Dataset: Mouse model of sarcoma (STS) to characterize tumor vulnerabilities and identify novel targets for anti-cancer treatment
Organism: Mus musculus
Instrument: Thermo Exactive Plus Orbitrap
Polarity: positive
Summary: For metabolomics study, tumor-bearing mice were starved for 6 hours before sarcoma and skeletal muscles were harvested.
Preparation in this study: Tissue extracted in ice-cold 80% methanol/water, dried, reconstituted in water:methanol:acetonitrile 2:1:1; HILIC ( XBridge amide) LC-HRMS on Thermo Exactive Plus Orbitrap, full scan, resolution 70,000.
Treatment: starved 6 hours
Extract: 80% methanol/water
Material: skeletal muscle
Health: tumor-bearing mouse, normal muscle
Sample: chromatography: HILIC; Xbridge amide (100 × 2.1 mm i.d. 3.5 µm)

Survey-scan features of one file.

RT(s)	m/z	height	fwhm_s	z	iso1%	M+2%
432	74.097	5.3e5	18	-	-	-
433	413.998	6.0e5	13	-	-	-
433	398.021	5.4e5	13	-	-	-
433	224.113	5.0e5	6	-	-	-
434	138.055	3.2e6	7	1	9	-
434	387.036	8.1e5	10	-	-	-
434	697.603	6.6e5	7	1	72	-
434	773.078	6.5e5	10	1	21	27
434	398.034	6.4e5	11	-	-	-
434	523.050	4.8e5	10	1	8	8
435	126.022	7.4e8	9	1	0	5
435	251.037	1.2e8	8	1	4	9
435	626.081	3.9e7	8	1	19	21
435	501.066	3.7e7	8	1	11	16
435	127.025	1.6e7	9	-	-	-
435	376.051	1.3e7	8	1	6	12
435	108.011	1.1e7	10	1	2	4
435	143.049	9.4e6	7	1	2	5
435	876.110	7.2e6	8	1	40	35
435	751.095	6.4e6	8	1	45	24
435	127.021	5.7e6	9	-	-	-
435	688.588	5.4e6	8	1	50	18
435	148.004	3.6e6	10	1	4	5
435	813.603	2.9e6	8	1	81	32
435	127.019	2.5e6	9	-	-	-
435	689.090	2.0e6	8	2	136	-
435	697.102	1.9e6	8	1	70	21
435	759.609	1.6e6	8	1	52	19
435	768.122	1.6e6	8	1	79	26
435	751.596	1.2e6	8	1	69	19
435	629.079	1.2e6	8	-	-	-
435	626.582	1.2e6	8	1	41	10
435	876.612	1.1e6	7	1	63	26
435	518.093	9.6e5	8	1	12	21
435	822.116	9.5e5	7	2	62	-
435	563.574	9.1e5	8	2	35	-
435	634.595	7.6e5	7	2	45	-
435	768.623	6.8e5	8	1	58	-
435	630.073	6.8e5	8	1	9	-
435	884.624	6.3e5	8	1	62	29
